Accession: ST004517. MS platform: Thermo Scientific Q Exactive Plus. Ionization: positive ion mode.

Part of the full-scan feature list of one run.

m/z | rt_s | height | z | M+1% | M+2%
236.1155 | 247 | 5.8e5 | 2 | 27 | -
256.0748 | 247 | 5.3e5 | 1 | 10 | -
238.1284 | 252 | 4.4e5 | 1 | 10 | 7
235.1175 | 258 | 2.2e6 | 1 | 10 | -
270.1546 | 258 | 1.9e6 | 1 | 11 | 2
298.1858 | 259 | 3.5e6 | 1 | 12 | 2
88.0757 | 261 | 2.6e6 | - | - | -
231.1702 | 263 | 2.0e6 | 1 | 10 | -
474.1725 | 263 | 5.1e5 | 1 | 22 | -
267.1700 | 264 | 3.2e6 | 1 | 16 | -
346.1969 | 264 | 7.5e5 | 1 | 18 | -
223.1076 | 266 | 1.0e6 | 1 | 14 | -
261.1442 | 266 | 6.2e5 | 1 | 11 | -
298.0965 | 267 | 8.4e5 | 1 | 11 | -
206.0446 | 267 | 7.5e5 | 1 | 11 | -
261.1306 | 268 | 9.3e5 | 1 | 12 | -
133.0858 | 268 | 5.3e5 | - | - | -
409.1863 | 269 | 2.2e6 | 1 | 24 | -
146.0598 | 269 | 1.2e6 | 1 | 8 | -
159.0915 | 269 | 1.1e6 | - | - | -
118.0649 | 269 | 7.0e5 | 1 | 9 | -
144.0806 | 269 | 6.9e5 | 1 | 9 | -
132.0806 | 269 | 6.2e5 | - | - | -
130.0649 | 269 | 5.7e5 | - | - | -
227.0789 | 269 | 4.9e5 | 1 | 14 | -
118.0861 | 269 | 2.6e6 | - | - | -
275.1098 | 271 | 7.1e5 | 1 | 13 | -
270.1545 | 272 | 4.4e6 | 1 | 10 | 2
116.0704 | 273 | 8.6e5 | - | - | -
162.0549 | 275 | 1.2e6 | 1 | 9 | -
312.1651 | 276 | 6.1e5 | 1 | 11 | -
139.1229 | 277 | 1.7e6 | 1 | 8 | -
122.0964 | 277 | 1.5e6 | 1 | 7 | -
183.1128 | 277 | 1.2e6 | 1 | 8 | -
209.1383 | 278 | 3.0e6 | 1 | 8 | -
254.1961 | 278 | 2.1e6 | 1 | 11 | -
255.0975 | 278 | 1.2e6 | 1 | 11 | -
316.1964 | 278 | 1.1e6 | 1 | 13 | -
281.1131 | 278 | 6.9e5 | 1 | 13 | -
326.0374 | 279 | 1.1e6 | 1 | 9 | 9
218.1387 | 279 | 8.2e5 | 1 | 9 | -
318.1658 | 279 | 5.9e5 | 1 | 14 | -
295.1287 | 283 | 8.4e5 | 1 | 17 | -
187.1439 | 283 | 5.2e5 | 1 | 11 | -
192.0687 | 283 | 5.0e5 | - | - | -
249.1232 | 284 | 1.1e6 | 1 | 13 | -
231.1703 | 288 | 1.4e6 | 1 | 9 | -
100.0756 | 289 | 4.1e6 | - | - | -
190.0497 | 290 | 1.9e6 | 1 | 9 | -
234.1335 | 291 | 1.8e6 | 1 | 10 | -
268.1753 | 291 | 1.3e6 | - | - | -
240.1441 | 291 | 8.8e5 | 1 | 9 | -
165.0546 | 291 | 4.5e5 | - | - | -
88.0757 | 294 | 2.7e6 | - | - | -
201.1596 | 294 | 2.0e6 | 1 | 9 | -
342.2118 | 296 | 4.1e6 | 1 | 15 | -
279.1436 | 296 | 1.1e6 | 1 | 14 | -
164.0705 | 298 | 6.2e5 | 1 | 9 | -
223.1176 | 302 | 2.2e6 | 1 | 8 | -
112.0505 | 302 | 7.1e5 | - | - | -
305.1568 | 302 | 1.1e6 | 1 | 13 | -
89.0596 | 302 | 7.1e5 | 1 | 5 | -
161.1073 | 304 | 2.0e6 | 1 | 10 | -
297.1542 | 307 | 3.3e6 | 1 | 13 | -
360.2224 | 307 | 1.2e6 | 1 | 15 | 2
282.1545 | 308 | 1.0e6 | - | - | -
248.1392 | 308 | 5.1e5 | - | - | -
254.1232 | 309 | 7.5e5 | 1 | 9 | -
356.1913 | 313 | 7.0e5 | 1 | 15 | -
328.1600 | 313 | 6.7e5 | 1 | 12 | -
253.1644 | 315 | 4.0e6 | 1 | 13 | 1
298.2223 | 315 | 2.7e6 | 1 | 13 | -
270.1910 | 315 | 1.8e6 | 1 | 10 | -
245.1859 | 316 | 8.8e5 | 1 | 12 | -
162.0549 | 317 | 3.6e6 | 1 | 9 | -
190.0497 | 317 | 7.3e5 | 1 | 10 | -
230.0423 | 318 | 8.9e5 | 1 | 9 | -
269.1129 | 318 | 7.6e5 | 1 | 12 | -
88.0757 | 322 | 2.8e6 | - | - | -
217.0971 | 322 | 1.2e6 | 1 | 11 | -
295.1650 | 323 | 8.1e5 | 1 | 16 | -
323.1699 | 326 | 6.4e5 | 1 | 18 | -
107.0490 | 327 | 9.1e5 | 1 | 6 | -
360.2126 | 327 | 8.5e5 | 1 | 14 | -
298.1496 | 327 | 5.6e5 | 1 | 13 | -
407.2383 | 328 | 3.7e6 | 1 | 20 | 3
223.1540 | 328 | 5.0e5 | 1 | 12 | -
263.1389 | 329 | 3.4e6 | 1 | 15 | -
349.1830 | 329 | 9.5e5 | 1 | 16 | -
89.0597 | 329 | 4.4e5 | - | - | -
404.2487 | 332 | 1.1e6 | 1 | 18 | 3
284.1702 | 332 | 4.3e6 | 1 | 12 | -
312.2014 | 332 | 2.3e6 | 1 | 14 | -
267.1437 | 332 | 1.4e6 | 1 | 10 | -
239.1488 | 332 | 7.9e5 | 1 | 11 | -
474.2594 | 334 | 1.0e6 | 1 | 27 | -
338.1232 | 334 | 5.9e5 | 1 | 17 | -
245.1860 | 335 | 1.3e6 | 1 | 12 | -
386.2381 | 335 | 3.3e6 | 1 | 18 | -
88.0757 | 335 | 2.8e6 | - | - | -
341.1805 | 335 | 2.0e6 | 1 | 13 | -
100.1119 | 335 | 8.1e5 | - | - | -
225.1233 | 336 | 1.4e6 | 1 | 12 | 16
265.1181 | 337 | 1.1e6 | 1 | 13 | -
158.0964 | 339 | 5.9e5 | 1 | 10 | -
318.1909 | 340 | 4.6e5 | - | - | -
393.1513 | 342 | 7.4e5 | 1 | 15 | -
238.2012 | 342 | 4.9e5 | - | - | -
372.1861 | 342 | 4.6e5 | - | - | -
314.2170 | 343 | 3.3e6 | 1 | 13 | 2
297.1906 | 343 | 1.6e6 | 1 | 14 | -
342.2484 | 343 | 1.1e6 | 1 | 15 | -
308.1313 | 345 | 4.9e5 | 1 | 16 | -
346.1970 | 347 | 9.5e5 | 1 | 16 | -
250.1549 | 349 | 6.4e5 | 1 | 15 | -
298.1495 | 350 | 1.5e6 | 1 | 12 | -
326.1807 | 350 | 7.7e5 | 1 | 12 | -
367.1961 | 350 | 6.6e5 | 1 | 17 | -
193.1433 | 351 | 9.0e5 | 1 | 9 | -
238.2012 | 351 | 6.8e5 | 1 | 11 | -
448.2749 | 352 | 8.9e5 | 1 | 22 | 5
393.2090 | 352 | 9.1e5 | 1 | 17 | -
377.1453 | 354 | 2.2e6 | 1 | 18 | -
231.1128 | 357 | 2.1e6 | 1 | 13 | -
303.1913 | 357 | 4.7e5 | - | - | -
430.2643 | 359 | 2.7e6 | 1 | 20 | -
385.2065 | 359 | 1.5e6 | 1 | 16 | -
251.1641 | 359 | 7.9e5 | 1 | 15 | -
245.0954 | 359 | 7.8e5 | 1 | 8 | -
245.1859 | 360 | 1.5e6 | 1 | 13 | -
356.2275 | 364 | 2.3e6 | 1 | 15 | -
311.1697 | 364 | 1.4e6 | 1 | 14 | -
267.1800 | 364 | 7.4e5 | 1 | 13 | -
314.2170 | 364 | 6.8e5 | 1 | 13 | -
123.0439 | 364 | 4.5e5 | - | - | -
296.1702 | 366 | 1.0e6 | 1 | 10 | -
358.2431 | 367 | 3.5e6 | 1 | 16 | 2
341.2167 | 367 | 7.3e5 | 1 | 15 | -
386.2744 | 367 | 4.7e5 | 1 | 18 | -
298.1859 | 367 | 6.0e5 | 1 | 12 | 10
411.2218 | 371 | 5.3e5 | 1 | 22 | -
302.1497 | 371 | 2.4e6 | 1 | 15 | 1
492.3009 | 371 | 9.2e5 | 1 | 23 | 5
437.2349 | 371 | 9.1e5 | 1 | 19 | -
288.1340 | 372 | 6.7e5 | 1 | 16 | -
340.1753 | 373 | 6.1e5 | 1 | 16 | -
460.2383 | 377 | 6.1e5 | 1 | 19 | -
302.1133 | 379 | 2.5e6 | 1 | 15 | -
474.2901 | 379 | 1.8e6 | 1 | 23 | -
429.2325 | 379 | 1.1e6 | 1 | 17 | -
88.0757 | 380 | 2.8e6 | - | - | -
342.1756 | 380 | 2.2e6 | 1 | 15 | 2
174.0549 | 380 | 8.0e5 | 1 | 11 | -
214.0473 | 380 | 7.9e5 | 1 | 11 | -
370.2069 | 380 | 7.2e5 | 1 | 15 | -
232.1543 | 382 | 4.7e5 | - | - | -
88.0757 | 387 | 2.8e6 | - | - | -
402.2695 | 387 | 2.4e6 | 1 | 18 | 3
536.3271 | 387 | 7.3e5 | 1 | 24 | 6
385.2429 | 387 | 4.6e5 | 1 | 18 | -
186.1726 | 388 | 1.1e6 | 2 | 18 | -
358.2433 | 388 | 6.5e5 | 1 | 18 | -
386.2017 | 389 | 7.7e5 | 1 | 17 | -
455.2482 | 389 | 5.3e5 | 1 | 20 | -
355.1960 | 390 | 1.5e6 | 1 | 15 | -
481.2614 | 390 | 1.2e6 | 1 | 18 | -
400.2539 | 390 | 1.1e6 | 1 | 17 | -
209.1172 | 390 | 9.9e5 | 1 | 12 | -
328.2327 | 390 | 7.7e5 | 1 | 15 | -
332.2066 | 390 | 7.0e5 | 1 | 16 | -
312.2014 | 390 | 6.3e5 | 1 | 14 | -
227.1277 | 391 | 1.6e6 | 1 | 13 | -
263.1488 | 391 | 5.9e5 | 1 | 12 | -
174.1125 | 391 | 4.3e5 | - | - | -
369.1176 | 394 | 7.0e5 | 1 | 19 | -
342.2119 | 395 | 8.7e5 | 1 | 14 | -
177.0545 | 395 | 6.0e5 | 1 | 10 | -
504.2643 | 396 | 6.4e5 | 1 | 25 | 5
518.3163 | 397 | 1.2e6 | 1 | 24 | -
473.2587 | 397 | 9.2e5 | 1 | 24 | -
279.1701 | 401 | 1.3e6 | 1 | 15 | -
580.3534 | 402 | 6.7e5 | 1 | 26 | 6
374.2282 | 402 | 5.3e5 | 1 | 19 | -
88.0757 | 404 | 2.8e6 | - | - | -
165.0545 | 405 | 1.8e6 | 1 | 10 | -
147.0439 | 405 | 1.1e6 | 1 | 9 | -
164.0705 | 405 | 6.8e5 | 1 | 8 | -
428.1923 | 405 | 6.0e5 | 1 | 23 | -
548.3629 | 406 | 3.8e6 | 1 | 28 | 5
446.2954 | 406 | 1.9e6 | 1 | 22 | 4
525.2872 | 406 | 8.3e5 | 1 | 22 | -
360.2125 | 406 | 6.7e5 | 1 | 17 | -
402.2694 | 409 | 5.3e5 | 1 | 23 | -
430.2278 | 412 | 7.7e5 | 1 | 22 | -
372.2588 | 412 | 7.4e5 | 1 | 18 | -
323.1599 | 412 | 2.9e6 | 1 | 18 | 2
399.2221 | 412 | 1.2e6 | 1 | 18 | -
444.2798 | 412 | 8.4e5 | 1 | 21 | -
517.2847 | 413 | 8.1e5 | 1 | 24 | 6
186.1124 | 413 | 7.5e5 | 1 | 10 | -
